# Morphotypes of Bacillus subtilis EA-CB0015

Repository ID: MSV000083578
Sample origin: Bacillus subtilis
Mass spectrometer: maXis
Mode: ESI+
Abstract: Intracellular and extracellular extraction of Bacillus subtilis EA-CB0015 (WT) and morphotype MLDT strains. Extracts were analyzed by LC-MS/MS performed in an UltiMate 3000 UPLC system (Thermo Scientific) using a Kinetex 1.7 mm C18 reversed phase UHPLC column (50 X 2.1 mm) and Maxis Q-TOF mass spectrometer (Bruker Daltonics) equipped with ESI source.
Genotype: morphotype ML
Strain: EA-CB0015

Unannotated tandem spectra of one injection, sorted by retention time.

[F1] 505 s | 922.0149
strong (>30%): 922.0105
medium (5-30%): 260.1718 259.1702 261.1718 468.2413 409.3282 789.9635 360.3195
weak (<5%): 753.4755 198.9735 259.1368 109.1030 193.0806 722.4788 315.1884 475.2576 107.9723 295.1288

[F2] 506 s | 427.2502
strong (>30%): 247.0126 229.0011 213.0080 232.9986 214.9868 265.0730 217.0030 197.0117 198.9948 427.2504
medium (5-30%): 281.0704 233.9960 179.0009 194.9991 231.0188 248.9874 230.0040 164.9840

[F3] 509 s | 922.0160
strong (>30%): 922.0131
medium (5-30%): 198.9734 259.1708 753.4528 137.0561 415.2588 145.1076 789.9894 416.3011 537.4453 537.4902 542.8608 733.6078 529.2952
weak (<5%): 284.8204 341.1571 504.3235 138.1339

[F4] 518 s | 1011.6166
strong (>30%): 1011.6252
medium (5-30%): 537.4983 636.2440 195.0047 712.4641 853.4043 164.1307 342.2184
weak (<5%): 284.8142 636.9810 650.4663 635.2875 261.1483 559.4194 278.1412 201.1266 278.2849 519.1161

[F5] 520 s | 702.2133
strong (>30%): 355.0688 299.0595 359.0277 223.0637 285.0112 225.0429 164.0081 356.0687
medium (5-30%): 357.0652 429.0918 167.0556 300.0659 297.0774 360.0303 373.0790 303.0225 559.4684 371.0974

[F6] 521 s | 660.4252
strong (>30%): 133.1035 147.0822
medium (5-30%): 149.0975 319.1880 171.1031 153.0918 134.1040 187.1112 165.0934 140.0728
weak (<5%): 111.0857 191.1050 615.3584 150.0993 155.1058 109.1093

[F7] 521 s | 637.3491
strong (>30%): 637.3481
medium (5-30%): 489.2564 495.4429
weak (<5%): 133.1046 123.1180 496.4394 121.0646 490.2708 111.1229 491.2803 495.3314 110.1098 253.1517 180.0401 490.5732 260.1317 337.0846 153.0675

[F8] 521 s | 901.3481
strong (>30%): 99.0308 393.1602 195.0034 119.0883 901.3402 275.0841
medium (5-30%): 491.1855 391.1112 784.2745 393.0286 783.2501 823.2914 705.2094 394.1609 471.0665 375.1403 731.4665 315.1120

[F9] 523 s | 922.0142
strong (>30%): 415.1727 471.2364 527.2989 528.3039 472.2393 416.1757
medium (5-30%): 581.2369 922.0065 529.3033 564.2265 582.2432 417.1808 473.2430 563.2274 676.3544 619.2889 732.4189 219.1745

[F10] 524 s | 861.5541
strong (>30%): 415.1738 471.2366 527.2985
medium (5-30%): 528.3025 472.2394 416.1784 563.2270 581.2367 619.2881 163.1132 731.4191 675.3510 219.1748 564.2281 583.3599 676.3558 529.3035 732.4123

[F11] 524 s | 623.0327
strong (>30%): 540.0059 623.0323 477.9880 558.0164
medium (5-30%): 393.9693 475.9923 455.9844 413.9768 415.9705 331.9530 541.0084 351.9595 289.9437 457.9835 290.9261 287.9470 311.9480
weak (<5%): 395.9641

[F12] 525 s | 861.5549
strong (>30%): 259.1685 415.1709 471.2364 527.3016
medium (5-30%): 472.2417 416.1765 563.2324 528.3020 675.3445 203.1095 260.1721 163.1171 731.4144 564.2399 149.0614 219.1772 267.1238 107.0504

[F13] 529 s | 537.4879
strong (>30%): 282.2786 537.4822
medium (5-30%): 109.1042 309.1063 256.2665 281.2977 299.3017 336.8007 253.0396 208.2140 123.1203 153.0940 95.0882 111.1205 365.1653 167.0324 307.1110 421.2130

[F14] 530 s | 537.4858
strong (>30%): 282.2812
medium (5-30%): 253.0482 365.1660 537.4861 283.2761 309.1051 311.2976 281.2961 137.1218 318.7941 251.0484 223.0663 355.0681 299.0574 453.7828 310.1034 95.0879 336.1670

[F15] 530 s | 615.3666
strong (>30%): 133.1041
medium (5-30%): 147.0795 105.0764 134.1072 149.0977 133.0761 255.1738 153.0884 151.0720 155.1157
weak (<5%): 311.2281 109.0735 167.0726 190.1106

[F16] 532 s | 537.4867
strong (>30%): 309.1034 253.0427 365.1660
medium (5-30%): 366.1702 310.1071 282.2763 254.0441 271.0499 499.2804 421.2301 383.1710 537.4868 327.1131

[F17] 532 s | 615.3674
strong (>30%): 133.1037
medium (5-30%): 147.0851 134.1033 149.0983 95.0581 149.0784 199.1144 139.0504 147.1143
weak (<5%): 253.0969 137.0987 364.0115 105.0722 222.1069 137.0642 148.0876 156.1122 139.0869

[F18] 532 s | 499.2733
strong (>30%): 499.2707
medium (5-30%): 497.3750 165.1626 284.7990 337.2701 124.0873 190.0108
weak (<5%): 165.0720 211.0967

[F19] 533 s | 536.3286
strong (>30%): 253.0426 309.1036 365.1664
medium (5-30%): 366.1684 310.1071 254.0433 327.1153 271.0540 421.2238 282.2741 147.1177 383.1799
weak (<5%): 499.2705

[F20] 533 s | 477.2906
strong (>30%): 253.0423 309.1031
medium (5-30%): 365.1683 254.0442 147.1175 271.0525
weak (<5%): 310.1063

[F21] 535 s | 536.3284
strong (>30%): 309.1042 253.0421 365.1678 282.2769
medium (5-30%): 366.1609 421.2236 147.1187 254.0470 283.2851 271.0513 365.1100 327.1185 383.1787 310.1013 381.8091 195.0196 422.2354 95.0885

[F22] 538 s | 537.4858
strong (>30%): 282.2779 365.1639 309.1065 253.0415
medium (5-30%): 281.2893 366.1677 537.4852 283.2859 421.2274 310.1080 499.2744 254.0387 299.3112 239.2381 426.7914 95.0932 283.2236 113.0994

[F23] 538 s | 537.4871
strong (>30%): 309.1020 253.0439 282.2784 365.1736
medium (5-30%): 537.4890 95.0903 366.1757 271.0517 123.1232 124.0894 256.2639 283.2781 109.1018 299.3073 96.0915 281.2907 310.1204 177.0132

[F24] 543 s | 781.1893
strong (>30%): 781.1874
medium (5-30%): 355.0707 299.0629 223.0626 356.0699 357.0645 361.0270 301.0572 359.0276 225.0602 167.0593 360.0275 300.0606 287.0097 286.0129 285.0042 358.0709 431.0862

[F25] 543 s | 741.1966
strong (>30%): 299.0603 167.0564 359.0257 239.0947
medium (5-30%): 225.0405 344.9750 300.0610 415.0315 285.0121 301.0603 281.0516 360.0265 355.0705 416.0370 168.0560 341.0226 195.0048 523.4650

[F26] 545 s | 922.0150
strong (>30%): 922.0131
medium (5-30%): 753.4645 198.9799 537.5002 299.2576 124.0874 920.1861 198.9584 383.9447 790.0188 292.2418 577.4102 285.2449 251.1246 454.7230 471.2326 499.1844 523.4621

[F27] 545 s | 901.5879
strong (>30%): 901.5892
medium (5-30%): 645.3428 659.3620
weak (<5%): 646.3532 538.4897 299.2567 195.0045 313.2737 300.2613 660.3647 631.3277 537.4897 314.2739 539.4882

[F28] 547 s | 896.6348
strong (>30%): 313.2746 299.2581 195.0031 537.4842
medium (5-30%): 300.2609 285.2447 415.1724 619.2777 559.4786 538.4964 645.3359 563.2225 286.2515 327.2921 146.0563 328.2887 659.3571 149.0520

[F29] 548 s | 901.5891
strong (>30%): 901.5894
medium (5-30%): 645.3414 195.0035 659.3696
weak (<5%): 646.3509 537.4885 299.2573 314.2772 660.3648 538.4816 647.3608 563.2275 731.4910 619.2983 300.2636 163.1124 620.2944 313.2748

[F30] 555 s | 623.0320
strong (>30%): 540.0062 623.0320 477.9875
medium (5-30%): 558.0173 475.9930 393.9697 455.9861 413.9740 541.0057 415.9678 331.9527 351.9593 289.9404 457.9824 291.9383
weak (<5%): 478.9900 333.9453 269.9384

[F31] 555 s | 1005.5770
strong (>30%): 257.1541 201.0920 258.1563
medium (5-30%): 783.4555 791.3546 731.4088 335.1837 537.4993 748.3420 754.4772 202.0906
weak (<5%): 304.9046 615.2531 195.1388 215.1350 282.9092 225.1051 369.0539

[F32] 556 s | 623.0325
strong (>30%): 540.0045 623.0301 477.9879 558.0165
medium (5-30%): 393.9704 475.9922 455.9869 331.9522 413.9762 415.9723 541.0074 351.9597 457.9811 289.9404 269.9365 290.9268
weak (<5%): 478.9897 329.9600

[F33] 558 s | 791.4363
strong (>30%): 791.4344
weak (<5%): 110.1107 495.4330 537.4887 193.0940 97.1067 165.0597 137.0938 288.9386 364.1853 109.0627 203.1342 205.0573 421.2847 593.5609 234.1551 381.1989 124.1178

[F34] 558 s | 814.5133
strong (>30%): 133.1032 153.0931 295.1722 303.1794
medium (5-30%): 127.0769 251.1126 134.1069 171.1018 263.1150 237.0984 438.2555 213.0923 147.0841 313.1812 437.2553 304.1786 296.1752 137.0968

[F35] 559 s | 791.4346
strong (>30%): 791.4380
medium (5-30%): 438.2509
weak (<5%): 195.0014 293.1522 109.0998 285.9908 313.2650 277.1344 137.1404 300.0668 312.9822 396.2202 537.4911 268.1329 127.1137 150.0674 569.3759 314.2022

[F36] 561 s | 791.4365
strong (>30%): 791.4312
medium (5-30%): 190.8996 123.1204 538.5008 99.0460 137.1400 704.4666 171.0941 505.5240 300.3255 234.1974 319.2353 166.0963 308.9004
weak (<5%): 267.1378 299.0738 343.1732 303.9942

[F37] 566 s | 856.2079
strong (>30%): 856.2082 355.0665 357.0654
medium (5-30%): 299.0621 360.0299 373.0931 361.0247 223.0679 300.0631 356.0657 195.0047 358.0658 225.0552 301.0608 149.0440 372.1034 359.0564 286.0090

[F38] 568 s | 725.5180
strong (>30%): 725.5150
medium (5-30%): 537.4887 495.2680 469.2777 685.4396 470.2845 551.3298 551.5042 497.3104 483.2943 496.2756 552.5103 313.2797 663.4451 648.4235 239.2418 209.0772 109.1026

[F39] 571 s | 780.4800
strong (>30%): 780.4785
medium (5-30%): 400.2013 456.2628 344.1393
weak (<5%): 147.1195 512.3190 725.5189 462.1835 434.1714 490.2578 401.1965 518.2521 734.4626 362.1768 345.1413 279.1008 148.1204 457.2670

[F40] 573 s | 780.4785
strong (>30%): 780.4792
medium (5-30%): 344.1389
weak (<5%): 198.9757 518.2418 462.1877 400.2015 401.2109 284.9991 607.5614 288.0820 223.0695 456.2555 490.2387 734.4780 372.0989 493.2598 270.1467 546.3140

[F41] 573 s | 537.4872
strong (>30%): 282.2776
medium (5-30%): 253.0435 311.2974 415.8066 309.1172 283.2804 426.7995 299.3098 365.1652 95.0924 256.2660 453.7900 310.3046 281.2942 284.2847 254.0376 300.3074 381.8043

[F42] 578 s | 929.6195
strong (>30%): 929.6178
medium (5-30%): 645.3474 165.1316 593.4731 195.0033 410.9595 302.9795 291.1526 616.6179 182.9878 265.1300 345.1439 447.1081 148.0504 251.1253 351.1764 370.9506 138.0360

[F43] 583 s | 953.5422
strong (>30%): 563.2266 619.2910 163.1127 675.3513 564.2292
medium (5-30%): 415.1734 731.4221 676.3581 732.4128 620.2885 149.0610 619.2354 205.1236 471.2289 733.4426 527.2967 416.1838 565.2397

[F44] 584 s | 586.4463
strong (>30%): 427.2515 284.2934
medium (5-30%): 418.2534 428.2591 281.0714 213.0141 229.0023 584.5391 558.0007 295.0877 197.0162 429.2463 475.3250 281.2958 326.0655 300.2849 474.3024 531.3770

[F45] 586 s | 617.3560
strong (>30%): 615.5779
medium (5-30%): 259.1670 219.1772 220.1872 615.4579 393.9739 336.1137 203.1054 540.0013 177.1683 394.3148 121.0683 149.0829 214.1396 485.3407 298.1264 260.1734 128.0700

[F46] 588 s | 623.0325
strong (>30%): 540.0071 623.0338 477.9905
medium (5-30%): 393.9682 475.9951 455.9852 558.0183 413.9731 415.9682 541.0057 331.9510 229.1575 351.9588 289.9448 517.4558 275.1632 457.9827 149.0998

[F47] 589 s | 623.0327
strong (>30%): 540.0065 623.0321 558.0203 477.9917 393.9681
medium (5-30%): 455.9840 415.9722 475.9924 541.0157 413.9761 289.9438 351.9571 275.1679 457.9842 331.9562 478.9836 311.9435 333.9480

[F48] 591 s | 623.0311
strong (>30%): 540.0065 623.0313 558.0166 477.9866 393.9704
medium (5-30%): 475.9945 455.9867 413.9756 415.9728 331.9541 289.9406 351.9592 395.9649 541.0063 290.9247 457.9777 478.9814 287.9464

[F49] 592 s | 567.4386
strong (>30%): 567.4406 310.3087 282.2776 311.3126
medium (5-30%): 283.2883 312.3175 327.3392 283.2618 309.3234 299.3091 328.3412 135.0824 284.2964 564.3674 193.0836 179.1045 473.0589 195.0978

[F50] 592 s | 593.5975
strong (>30%): 310.3082
medium (5-30%): 309.3220 327.3390 311.3107 203.0709 328.3426 237.1053
weak (<5%): 209.0482 279.1559 591.3632 396.9271

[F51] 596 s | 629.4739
strong (>30%): 629.4756
weak (<5%): 299.0551 377.1876 225.0455 207.1007 193.0869 175.0768 359.0300 355.0600 262.1468 585.4612 250.1484 303.0196 265.1740 378.2015 135.0892 170.0888 193.1671

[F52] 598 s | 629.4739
strong (>30%): 629.4746 249.1434
medium (5-30%): 193.1594 503.3662 207.0978 285.0089 417.2994 256.2733 504.3489 313.1775 527.3544 137.1450 301.0649 115.1154 209.0806 308.0870 355.0709
weak (<5%): 299.0568

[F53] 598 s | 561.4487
strong (>30%): 209.1152 207.1038 231.1353 237.1106 291.1593 232.1426 235.0979 208.1074 561.4555
medium (5-30%): 559.5125 263.1674 249.1470 225.1160 153.0550 179.1039 282.2794 151.0412 203.1414

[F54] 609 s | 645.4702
strong (>30%): 543.3977 645.4655 544.4018
medium (5-30%): 643.4543 514.3721 545.4152 516.3738 499.3310 197.0818 323.1472 339.1298 642.5818 543.3146 189.0474 335.2155 231.1487 107.0880
weak (<5%): 337.1583

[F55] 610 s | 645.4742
strong (>30%): 543.3985 645.4658
medium (5-30%): 544.4143 545.4029 514.3583 223.0945 251.1272 643.4414 251.1050 587.5325 499.3448 189.0960 500.3367 141.0876 515.3631 264.1031 627.5314 127.0814

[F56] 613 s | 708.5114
strong (>30%): 495.2641 551.3263 607.3903 663.4514 496.2678
medium (5-30%): 552.3337 608.3930 439.2021 664.4589 609.3928 665.4633 537.4828
weak (<5%): 553.3354 383.1392

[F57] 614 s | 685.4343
strong (>30%): 685.4339

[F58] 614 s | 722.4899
strong (>30%): 685.4346 495.2636 551.3264 607.3893
medium (5-30%): 663.4518 552.3294 608.3925 496.2670 439.2021 664.4568 686.4390
weak (<5%): 553.3323 609.3976

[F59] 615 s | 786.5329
strong (>30%): 124.0896
medium (5-30%): 125.0853 551.3267 495.2628 607.3909 663.4542 552.3289 123.0950 496.2654 608.3936
weak (<5%): 664.4600

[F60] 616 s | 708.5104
strong (>30%): 495.2631 551.3259 607.3888 552.3300 663.4517
medium (5-30%): 496.2674 608.3937 439.1998 664.4548 609.3962 497.2683 553.3332 665.4604
weak (<5%): 440.2040

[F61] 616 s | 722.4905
strong (>30%): 685.4344 495.2640 551.3268 607.3895 663.4513 552.3295
medium (5-30%): 496.2665 608.3934 439.2017 664.4553 609.3987 553.3320 686.4372 440.2057 497.2708

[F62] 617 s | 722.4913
strong (>30%): 685.4347 495.2625 551.3259 607.3889
medium (5-30%): 552.3297 496.2669 663.4533 608.3938 439.2003 664.4545 686.4367
weak (<5%): 609.3958 553.3336 440.2057

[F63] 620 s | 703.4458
strong (>30%): 495.2637 551.3301 607.3901
medium (5-30%): 439.1948 701.4127 663.4537 164.0081 309.1345 701.5672 195.0019 223.0590 167.0564 309.1650 303.0154 298.0145 552.3240 355.0739 235.1258

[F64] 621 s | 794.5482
strong (>30%): 551.3312 495.2637 607.3884 663.4512 608.3884
medium (5-30%): 552.3301 664.4501 130.1620 496.2659 132.0997 439.1992 133.0835 495.1978 136.0878 497.2740 132.9907 300.3206 665.4797

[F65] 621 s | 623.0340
strong (>30%): 540.0037 623.0332 393.9671 477.9898 558.0117 475.9917
medium (5-30%): 455.9891 541.0023 413.9683 415.9688 331.9508 373.9536 457.9839 371.9674 125.9959 247.9301 269.9380 329.9532

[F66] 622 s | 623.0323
strong (>30%): 623.0341 540.0046 477.9839 558.0188 393.9720
medium (5-30%): 475.9976 455.9827 351.9622 331.9472 415.9771 289.9429 413.9814 352.9447 541.0015 269.9392 332.9390 564.4619 373.9626

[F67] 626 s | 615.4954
strong (>30%): 615.4958
medium (5-30%): 559.5173 613.4841
weak (<5%): 560.5251 363.2155 613.3789 361.2003 123.0434 364.2253 587.4707

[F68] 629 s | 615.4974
strong (>30%): 615.4941 613.4796 559.5164
medium (5-30%): 560.5121 455.3891 613.3754 556.4120 363.2209 457.3917 181.0816 175.1053
weak (<5%): 333.2843 235.1464 311.1433 347.1363 219.1222 259.0865 499.3557

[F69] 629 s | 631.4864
strong (>30%): 631.4914 563.4661
medium (5-30%): 473.3996 629.4754 564.4701 557.4404 181.0847 474.4014 328.3166 299.0648 564.4125 560.5186 585.4836 613.4861 109.1058 415.3035 101.0760 329.3309

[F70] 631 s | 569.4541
strong (>30%): 569.4528
medium (5-30%): 282.2760 567.4907 311.3074
weak (<5%): 284.2969 309.1651 256.2699 312.3277 567.4487 165.0603 211.0594 311.2753 285.2946 220.1051 313.2325 309.1292 352.9648 511.2237

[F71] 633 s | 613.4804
strong (>30%): 613.4769
medium (5-30%): 181.0852 455.3759 456.3582 199.0847 297.9871 457.3929 177.1017 329.3463 204.0618 363.2161 170.9668 237.1632 120.9922 197.0787 253.0739 350.1500 162.0513

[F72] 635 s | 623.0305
strong (>30%): 540.0054 623.0312 413.9745 558.0192 477.9887 393.9673
medium (5-30%): 455.9779 415.9733 331.9610 353.9518 475.9948 351.9688 179.0662 301.1352 559.5145 125.9944 329.9508 269.9321

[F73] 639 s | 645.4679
strong (>30%): 577.4814 578.4803
medium (5-30%): 579.4739 299.2556 329.0209 311.1428 143.1086 219.0575 291.1949 271.0996 267.0218 168.0216 169.0499 187.1389 487.0968 385.0542 160.0379 195.0935

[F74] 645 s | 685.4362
strong (>30%): 685.4346
weak (<5%): 181.0854 237.1267 132.9939 457.2126 621.2901 205.1600 255.1301 139.0716 401.0086 282.1363 189.0810 309.1205 218.1012 237.0570 559.4787 300.0547 311.1406
